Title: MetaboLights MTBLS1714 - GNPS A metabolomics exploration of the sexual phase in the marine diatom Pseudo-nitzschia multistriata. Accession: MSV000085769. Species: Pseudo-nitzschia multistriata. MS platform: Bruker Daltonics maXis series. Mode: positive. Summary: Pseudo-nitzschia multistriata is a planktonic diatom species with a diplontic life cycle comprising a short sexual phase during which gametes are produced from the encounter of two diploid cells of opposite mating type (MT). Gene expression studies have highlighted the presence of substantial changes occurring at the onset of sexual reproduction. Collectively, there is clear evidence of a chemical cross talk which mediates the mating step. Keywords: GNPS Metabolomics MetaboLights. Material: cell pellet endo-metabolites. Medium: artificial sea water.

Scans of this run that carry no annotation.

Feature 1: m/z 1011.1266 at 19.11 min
109.1013,1
681.4130,100
681.9144,6
682.4163,47
682.9192,1
683.4195,12
684.4224,2

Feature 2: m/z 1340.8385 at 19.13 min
351.2276,1
449.2822,1
467.2922,2
468.2964,1
509.3025,1
527.3134,5
528.3148,2
529.3254,2
603.3800,7
604.3833,4
621.3909,5
622.3951,2
663.4021,2
664.4031,1
681.4126,100
681.9144,25
682.4161,46
682.9169,3
683.4197,9
684.4226,1

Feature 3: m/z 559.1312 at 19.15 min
559.1317,100
559.3807,2

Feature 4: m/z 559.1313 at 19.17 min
559.1309,100
559.4331,4

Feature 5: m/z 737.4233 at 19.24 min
79.0544,2
91.0553,2
97.0280,2
489.2463,11
490.2485,3
681.4118,2
737.4243,100

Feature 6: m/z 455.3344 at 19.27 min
455.2781,2
455.3346,100

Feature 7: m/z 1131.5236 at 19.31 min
431.1865,3
432.1912,3
433.2377,4
434.2440,4
446.2099,3
447.2177,8
459.2162,4
460.2261,13
461.2314,16
462.2359,5
505.2229,13
506.2266,5
533.2545,33
534.2581,16
564.2344,3
593.2756,100
594.2789,36
595.2809,8

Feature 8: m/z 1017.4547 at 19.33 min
431.1862,9
432.1917,4
433.2386,7
434.2448,4
445.2021,10
446.2097,10
447.2159,10
448.2224,3
459.2179,3
460.2256,17
461.2318,14
462.2374,6
473.2333,3
477.2275,3
505.2227,14
506.2252,4
519.2391,4
533.2536,14
534.2590,6
593.2758,100
594.2791,35
595.2831,7

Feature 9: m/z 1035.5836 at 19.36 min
431.1865,5
432.1915,3
433.2369,8
434.2462,5
445.1999,6
446.2099,6
447.2178,9
448.2233,4
459.2176,7
460.2256,20
461.2324,18
462.2375,6
473.2332,4
477.2285,4
505.2237,15
506.2265,4
533.2539,20
534.2581,9
593.2766,100
594.2797,43
595.2832,8

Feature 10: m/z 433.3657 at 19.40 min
375.3232,33
376.3273,8
431.3501,23
433.3650,100

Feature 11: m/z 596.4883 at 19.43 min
102.0916,4
283.2632,4
340.3213,17
341.3243,4
404.1949,5
418.2100,8
419.2185,5
420.2260,6
431.1844,5
432.1899,11
433.1957,6
434.2419,5
445.2007,4
446.2056,16
447.2120,8
448.2189,6
460.2211,4
461.2285,4
462.2357,4
534.2570,4
594.2784,100
596.4873,10

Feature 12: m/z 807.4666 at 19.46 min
91.0543,5
184.0732,3
489.2455,10
490.2483,3
739.4377,3
807.4645,100

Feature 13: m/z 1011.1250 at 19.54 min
109.1012,2
603.3803,1
681.4127,100
681.9140,3
682.4160,47
683.4195,12
684.4209,2

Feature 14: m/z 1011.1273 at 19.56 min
109.1014,1
681.4120,100
681.9133,3
682.4150,46
683.4183,11
684.4199,2

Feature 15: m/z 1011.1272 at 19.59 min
109.1012,3
603.3812,1
681.4112,100
681.9120,2
682.4147,45
683.4175,11
684.4219,2

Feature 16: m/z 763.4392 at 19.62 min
325.2358,11
326.2372,3
489.2456,9
490.2494,3
535.4335,65
536.4368,25
537.4385,5
551.2516,8
761.4479,10
763.4390,100

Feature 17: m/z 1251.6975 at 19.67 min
431.1872,1
433.2386,2
446.2084,1
447.2180,2
459.2187,1
460.2262,7
461.2334,8
462.2382,3
473.2343,1
487.2505,1
492.2519,2
505.2239,4
506.2273,2
533.2557,59
534.2592,23
535.2626,4
564.2380,2
565.2812,2
593.2770,100
594.2800,38
595.2831,8
596.2872,1

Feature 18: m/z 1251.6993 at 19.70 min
431.1850,1
433.2404,2
434.2430,1
447.2168,2
459.2180,1
460.2256,8
461.2328,8
462.2369,3
473.2336,1
487.2480,2
492.2517,2
505.2231,5
506.2290,1
533.2546,61
534.2582,23
535.2621,4
564.2363,1
565.2803,2
593.2758,100
594.2792,38
595.2820,8
681.4109,1

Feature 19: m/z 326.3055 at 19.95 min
81.0703,4
88.0759,100
326.3057,80

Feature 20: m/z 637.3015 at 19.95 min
83.0491,11
91.0543,3
98.9842,3
105.0700,3
117.0701,1
119.0858,3
132.0930,3
133.1005,1
147.1169,10
148.1201,1
151.0159,2
171.0214,1
175.0152,2
213.0672,2
227.0468,1
227.0833,2
251.0484,1
337.0234,2
393.0865,3
449.1492,2
581.2408,2
637.3052,100

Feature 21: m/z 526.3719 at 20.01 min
311.2950,3
368.3527,4
526.3721,100

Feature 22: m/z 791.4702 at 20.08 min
561.4477,1
789.4542,1
791.4700,100

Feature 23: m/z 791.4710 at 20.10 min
391.3176,1
423.3447,1
791.4698,100

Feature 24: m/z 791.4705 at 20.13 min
791.4709,100

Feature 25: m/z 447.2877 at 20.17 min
90.9768,4
445.3655,100
447.2874,45

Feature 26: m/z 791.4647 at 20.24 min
195.0041,1
791.4706,100

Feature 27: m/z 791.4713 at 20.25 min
195.0036,1
789.4618,1
791.4709,100

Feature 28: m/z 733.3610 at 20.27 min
368.3524,7
409.1764,7
677.2960,4
733.3597,100

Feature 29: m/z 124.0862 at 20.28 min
83.0596,5
122.0965,36
124.0869,100

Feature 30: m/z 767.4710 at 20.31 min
102.0914,1
120.0571,1
184.0734,1
195.0036,1
285.2434,1
311.2947,1
368.3512,1
733.6099,3
734.6136,1
765.4558,2
767.4705,100

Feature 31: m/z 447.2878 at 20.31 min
153.0523,3
445.3651,56
447.2875,100

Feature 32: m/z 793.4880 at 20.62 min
353.3031,8
354.3067,2
489.2441,1
791.4706,6
793.4861,100

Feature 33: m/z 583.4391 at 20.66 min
79.0542,44
81.0700,48
91.0544,92
93.0700,66
95.0857,41
105.0701,98
107.0857,52
119.0857,100
121.1015,49
131.0859,49
133.1013,55
143.0856,50
145.1013,55
157.1012,59
169.1010,50
171.1170,58
173.1331,43
183.1172,57
195.1172,48
207.1166,40
209.1327,62
583.4351,98

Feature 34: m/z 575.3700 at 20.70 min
271.1673,7
293.1265,11
305.2115,7
327.1937,8
328.1959,4
573.4339,16
575.3708,100

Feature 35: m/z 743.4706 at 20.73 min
305.2118,1
329.2427,10
330.2468,1
335.2576,1
743.4698,100

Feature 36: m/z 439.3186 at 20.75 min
421.3076,2
437.3279,2
439.3184,100

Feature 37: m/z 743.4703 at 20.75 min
329.2432,17
330.2471,2
743.4706,100

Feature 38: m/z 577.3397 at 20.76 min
253.1334,1
275.1157,10
276.1197,2
293.1263,100
294.1296,15
295.1327,1
311.1371,14
312.1413,2
575.3715,4
575.4150,3
577.3403,54

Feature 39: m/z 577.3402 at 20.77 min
253.1333,1
275.1157,9
276.1187,2
293.1266,100
294.1299,16
295.1323,2
311.1374,14
312.1407,2
549.3446,1
575.3710,2
575.4142,2
577.3403,53

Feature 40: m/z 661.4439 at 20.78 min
109.1013,5
313.2133,4
319.2276,4
325.2138,2
331.2236,2
337.2374,2
341.2094,34
342.2128,6
359.2197,100
360.2234,21
361.2266,2
659.2844,3
659.5236,2
661.4417,3

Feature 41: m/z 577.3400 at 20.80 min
253.1333,1
275.1160,10
276.1190,2
293.1263,100
294.1297,19
295.1319,1
311.1377,13
312.1402,3
575.4116,2
577.3400,59

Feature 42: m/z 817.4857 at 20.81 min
489.2452,8
817.4843,100

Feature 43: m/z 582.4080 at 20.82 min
91.0545,61
93.0700,54
105.0700,81
107.0856,41
119.0858,100
121.1012,46
133.1013,54
142.0778,43
143.0856,61
145.1015,56
157.1012,73
169.1012,56
171.1169,49
173.1326,49
179.0858,49
183.1167,58
193.1011,41
195.1167,47
207.1167,49
209.1323,62
221.1540,51
283.2057,49

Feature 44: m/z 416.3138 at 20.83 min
110.0966,3
138.0919,11
416.3141,100

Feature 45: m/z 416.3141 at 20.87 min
138.0919,12
416.3139,100

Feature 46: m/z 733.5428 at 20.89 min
226.9516,3
393.2981,59
394.3005,10
733.5438,100

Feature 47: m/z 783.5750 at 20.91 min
301.1411,1
393.2980,100
393.3336,2
394.3017,24
395.3042,4
413.2666,49
414.2702,13
415.2735,2
415.3557,1

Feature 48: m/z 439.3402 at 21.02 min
437.3226,4
439.3394,100

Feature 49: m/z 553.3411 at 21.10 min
133.0847,3
255.1187,4
275.1156,10
293.1259,100
294.1297,17
311.1372,12
553.3396,54

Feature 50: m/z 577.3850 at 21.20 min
327.1936,6
329.2101,3
575.4136,13
575.4638,6
577.3868,100

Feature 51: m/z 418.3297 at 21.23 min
97.0647,1
140.1070,23
141.1102,2
418.3296,100

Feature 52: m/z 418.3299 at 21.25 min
69.0702,1
97.0651,1
140.1071,25
141.1108,2
418.3297,100

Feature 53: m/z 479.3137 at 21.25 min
100.1123,2
142.1604,2
335.1615,2
381.2039,8
382.2081,3
391.2251,36
392.2303,12
393.2342,2
417.2758,4
432.3001,100
433.3040,32
434.3063,4
477.3316,3
477.4236,2

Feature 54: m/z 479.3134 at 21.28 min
228.1478,2
243.1360,2
381.2046,8
382.2076,2
391.2245,35
392.2299,14
417.2762,7
432.3002,100
433.3037,30
434.3065,4
477.3341,5
477.3929,2
477.4265,3

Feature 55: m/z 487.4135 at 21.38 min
485.3607,14
485.3960,8
487.4123,100

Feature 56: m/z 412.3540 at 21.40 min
411.3262,2
412.3551,100

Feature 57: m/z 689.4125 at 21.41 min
335.1003,3
379.0901,52
380.0925,11
411.1163,100
412.1198,21
413.1222,3
689.4127,12

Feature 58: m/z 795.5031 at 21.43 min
67.0542,2
79.0540,2
491.2624,3
517.2758,2
795.5015,100

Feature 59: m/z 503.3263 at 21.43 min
275.1150,9
293.1262,100
294.1289,18
311.1367,11
375.2883,9
417.3716,6
463.3556,6
501.3873,15
501.4290,27
503.3250,48

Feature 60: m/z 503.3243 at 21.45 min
123.0418,2
275.1158,15
276.1180,2
293.1262,100
294.1289,14
311.1368,12
375.2876,3
376.2895,3
417.3704,4
463.3563,4
501.3543,4
501.3773,7
501.4265,18
503.3241,49

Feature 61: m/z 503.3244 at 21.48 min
253.1347,2
275.1157,13
276.1189,3
293.1262,100
294.1294,18
295.1309,1
311.1375,14
312.1411,3
375.2873,2
417.3701,2
447.2532,2
463.3546,3
501.3831,4
501.4279,10
503.3242,51

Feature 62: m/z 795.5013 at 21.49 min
67.0540,1
69.0336,1
73.0281,1
79.0545,1
81.0699,1
85.0286,1
91.0545,1
93.0700,1
95.0853,1
97.0288,2
101.0230,1
441.2979,1
489.2458,1
491.2604,2
492.2644,1
493.2774,2
494.2803,1
543.2935,1
545.3073,1
795.5012,100

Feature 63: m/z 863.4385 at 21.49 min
83.0494,2
98.9835,1
147.1177,2
181.0261,26
182.0303,2
479.2330,2
795.5011,16
796.5045,8
797.5096,3
847.4056,2
848.4097,1
863.4377,100
